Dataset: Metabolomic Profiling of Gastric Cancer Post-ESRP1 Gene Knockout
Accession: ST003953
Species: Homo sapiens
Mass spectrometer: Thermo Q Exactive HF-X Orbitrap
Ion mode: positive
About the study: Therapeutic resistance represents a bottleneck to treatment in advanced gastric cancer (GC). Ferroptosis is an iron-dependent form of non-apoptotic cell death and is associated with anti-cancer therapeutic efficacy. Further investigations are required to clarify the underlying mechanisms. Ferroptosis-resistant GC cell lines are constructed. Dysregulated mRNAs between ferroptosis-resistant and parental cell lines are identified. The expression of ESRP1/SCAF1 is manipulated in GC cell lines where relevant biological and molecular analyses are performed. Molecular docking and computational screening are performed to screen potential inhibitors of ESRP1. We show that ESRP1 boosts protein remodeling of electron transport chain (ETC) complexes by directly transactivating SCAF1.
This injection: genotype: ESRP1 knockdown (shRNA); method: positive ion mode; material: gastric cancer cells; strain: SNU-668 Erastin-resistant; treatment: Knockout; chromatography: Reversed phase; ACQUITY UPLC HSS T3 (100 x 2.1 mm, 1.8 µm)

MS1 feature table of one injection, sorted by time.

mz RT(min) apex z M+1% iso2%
257.168 5.87 1.1e6 - - -
301.036 5.87 1.0e6 - - -
299.175 5.87 9.1e5 - - -
474.353 5.88 1.5e6 - - -
181.082 5.88 1.4e6 - - -
277.016 5.88 1.2e6 - - -
227.125 5.88 1.2e6 - - -
87.044 5.88 1.1e6 - - -
319.274 5.88 9.1e5 - - -
229.137 5.88 8.8e5 - - -
106.086 5.88 8.7e5 - - -
205.143 5.88 8.5e5 - - -
222.112 5.88 8.5e5 - - -
168.025 5.89 3.8e6 - - -
263.988 5.89 3.5e6 - - -
159.086 5.89 2.5e6 - - -
94.049 5.89 1.2e6 - - -
113.076 5.89 1.2e6 - - -
158.066 5.89 8.3e5 - - -
202.129 5.90 8.7e6 - - -
95.047 5.90 2.7e6 - - -
190.098 5.90 2.3e6 - - -
200.113 5.90 2.2e6 - - -
184.118 5.90 1.9e6 - - -
267.185 5.90 1.7e6 - - -
212.093 5.90 1.6e6 - - -
179.054 5.90 9.7e5 - - -
194.059 5.90 9.4e5 - - -
203.061 5.91 4.9e6 - - -
421.266 5.91 9.6e5 - - -
182.033 5.91 5.7e6 1 10 -
184.099 5.91 3.4e6 - - -
185.095 5.91 2.5e6 - - -
268.193 5.91 1.9e6 - - -
185.107 5.91 1.6e6 - - -
266.987 5.91 7.7e5 - - -
269.201 5.92 8.8e6 1 15 -
164.067 5.92 5.4e6 - - -
513.362 5.92 4.3e6 1 33 -
334.294 5.92 4.0e6 - - -
84.078 5.92 2.6e6 - - -
551.318 5.92 2.0e6 - - -
198.085 5.92 1.8e6 - - -
442.337 5.92 1.8e6 - - -
130.086 5.92 1.7e6 - - -
268.169 5.92 1.5e6 2 40 -
232.121 5.92 1.5e6 - - -
267.983 5.92 1.2e6 - - -
221.159 5.92 1.1e6 - - -
209.052 5.92 1.1e6 - - -
264.990 5.92 8.9e5 - - -
84.089 5.92 7.7e5 - - -
201.064 5.93 1.0e7 - - -
171.149 5.93 2.0e6 - - -
94.049 5.93 1.4e6 - - -
357.220 5.93 1.1e6 - - -
113.108 5.93 1.1e6 - - -
95.047 5.94 1.8e6 - - -
94.029 5.94 1.4e6 - - -
85.087 5.94 7.9e5 - - -
202.216 5.94 2.5e6 - - -
104.063 5.94 1.6e6 - - -
228.083 5.94 1.3e6 - - -
443.232 5.95 1.5e6 - - -
144.138 5.96 7.7e6 - - -
232.136 5.96 3.2e6 - - -
236.031 5.96 1.9e6 - - -
375.608 5.96 1.3e6 - - -
177.127 5.96 1.2e6 - - -
141.113 5.96 1.1e6 - - -
148.097 5.96 9.9e5 - - -
226.180 5.97 3.0e6 - - -
382.153 5.97 2.5e6 - - -
244.190 5.97 2.5e6 - - -
182.154 5.97 1.5e6 - - -
266.172 5.97 1.2e6 - - -
353.116 5.97 1.1e6 - - -
170.024 5.97 8.0e5 - - -
233.110 5.97 7.7e5 - - -
687.214 5.98 1.3e7 1 45 14
193.654 5.98 3.8e6 - - -
355.095 5.98 2.2e6 2 50 -
571.404 5.98 1.5e6 - - -
398.205 5.98 1.5e6 - - -
309.126 5.98 1.3e6 - - -
425.224 5.98 1.3e6 - - -
359.236 5.98 1.2e6 - - -
225.145 5.98 1.0e6 - - -
356.095 5.98 9.1e5 - - -
198.185 5.98 8.4e5 - - -
588.431 5.98 8.7e6 1 35 -
593.386 5.98 7.1e6 1 38 -
199.180 5.98 5.8e6 - - -
147.540 5.98 5.0e6 - - -
136.032 5.98 3.9e6 - - -
241.133 5.98 1.8e6 - - -
290.087 5.98 1.4e6 - - -
165.062 5.98 1.2e6 - - -
461.271 5.98 8.7e5 - - -
217.116 5.98 8.3e5 - - -
129.102 5.98 7.9e5 - - -
467.154 5.99 1.1e7 1 40 -
191.070 5.99 9.1e6 - - -
291.071 5.99 8.5e6 - - -
164.063 5.99 8.4e6 2 20 -
327.118 5.99 7.8e6 1 24 -
332.097 5.99 7.0e6 1 20 -
351.128 5.99 5.9e6 1 30 -
121.029 5.99 5.7e6 - - -
246.097 5.99 5.7e6 - - -
227.066 5.99 5.6e6 - - -
365.180 5.99 5.3e6 1 30 -
167.034 5.99 4.8e6 - - -
286.092 5.99 4.7e6 - - -
267.060 5.99 4.1e6 - - -
190.050 5.99 3.8e6 - - -
205.086 5.99 3.3e6 - - -
261.052 5.99 3.3e6 - - -
304.102 5.99 3.0e6 - - -
489.135 5.99 3.0e6 - - -
417.278 5.99 2.2e6 - - -
309.081 5.99 2.1e6 - - -
305.123 5.99 2.1e6 - - -
500.379 5.99 1.9e6 - - -
344.050 5.99 1.9e6 - - -
260.113 5.99 1.7e6 - - -
173.068 5.99 1.7e6 - - -
320.170 5.99 1.4e6 - - -
363.081 5.99 1.4e6 - - -
139.039 5.99 1.2e6 - - -
255.156 5.99 1.2e6 - - -
151.073 5.99 1.2e6 - - -
323.133 5.99 1.0e6 - - -
419.103 5.99 9.1e5 - - -
283.034 6.00 1.5e6 - - -
505.333 6.00 1.2e6 - - -
353.229 6.00 9.9e5 - - -
253.140 6.00 9.8e5 - - -
228.196 6.01 9.0e6 1 16 -
211.180 6.01 3.0e6 - - -
210.149 6.01 1.7e6 - - -
84.087 6.01 1.2e6 - - -
311.182 6.01 1.2e6 - - -
250.177 6.01 2.5e6 - - -
95.049 6.01 2.2e6 - - -
300.289 6.01 1.0e6 - - -
301.075 6.01 9.6e5 - - -
242.211 6.02 5.4e6 - - -
406.352 6.02 2.7e6 - - -
255.620 6.02 2.6e6 - - -
631.238 6.02 2.3e6 - - -
646.473 6.02 2.1e6 - - -
264.193 6.02 1.5e6 - - -
651.428 6.02 1.1e6 - - -
112.018 6.02 8.8e5 - - -
488.263 6.03 1.4e7 1 25 -
118.065 6.03 1.1e7 - - -
474.284 6.03 7.6e6 1 24 -
398.164 6.03 7.1e6 2 63 -
225.591 6.03 6.9e6 2 30 -
369.169 6.03 6.8e6 1 22 -
281.101 6.03 5.9e6 - - -
93.070 6.03 4.9e6 - - -
246.105 6.03 4.7e6 2 43 -
445.126 6.03 4.6e6 1 46 51
234.597 6.03 4.0e6 - - -
790.379 6.03 3.7e6 1 75 -
165.563 6.03 3.6e6 - - -
214.083 6.03 3.2e6 - - -
488.299 6.03 3.1e6 - - -
95.049 6.03 3.1e6 - - -
119.049 6.03 2.9e6 - - -
147.065 6.03 2.8e6 - - -
129.055 6.03 2.5e6 - - -
249.112 6.03 2.2e6 - - -
83.050 6.03 2.0e6 - - -
472.144 6.03 2.0e6 - - -
228.268 6.03 1.9e6 - - -
166.064 6.03 1.9e6 - - -
206.077 6.03 1.8e6 - - -
111.044 6.03 1.7e6 - - -
795.331 6.03 1.7e6 - - -
419.226 6.03 1.6e6 - - -
350.253 6.03 1.5e6 - - -
505.182 6.03 1.5e6 - - -
79.055 6.03 1.2e6 - - -
467.121 6.03 1.2e6 - - -
163.072 6.03 1.1e6 - - -
237.146 6.03 9.2e5 - - -
145.050 6.03 8.1e5 - - -
272.258 6.04 7.3e6 - - -
84.095 6.04 4.0e6 - - -
466.221 6.04 3.2e6 - - -
359.203 6.04 2.8e6 - - -
215.158 6.04 2.5e6 - - -
255.110 6.04 1.9e6 - - -
163.112 6.04 1.8e6 - - -
430.221 6.04 1.4e6 - - -
503.084 6.04 1.1e6 - - -
214.253 6.05 2.4e6 - - -
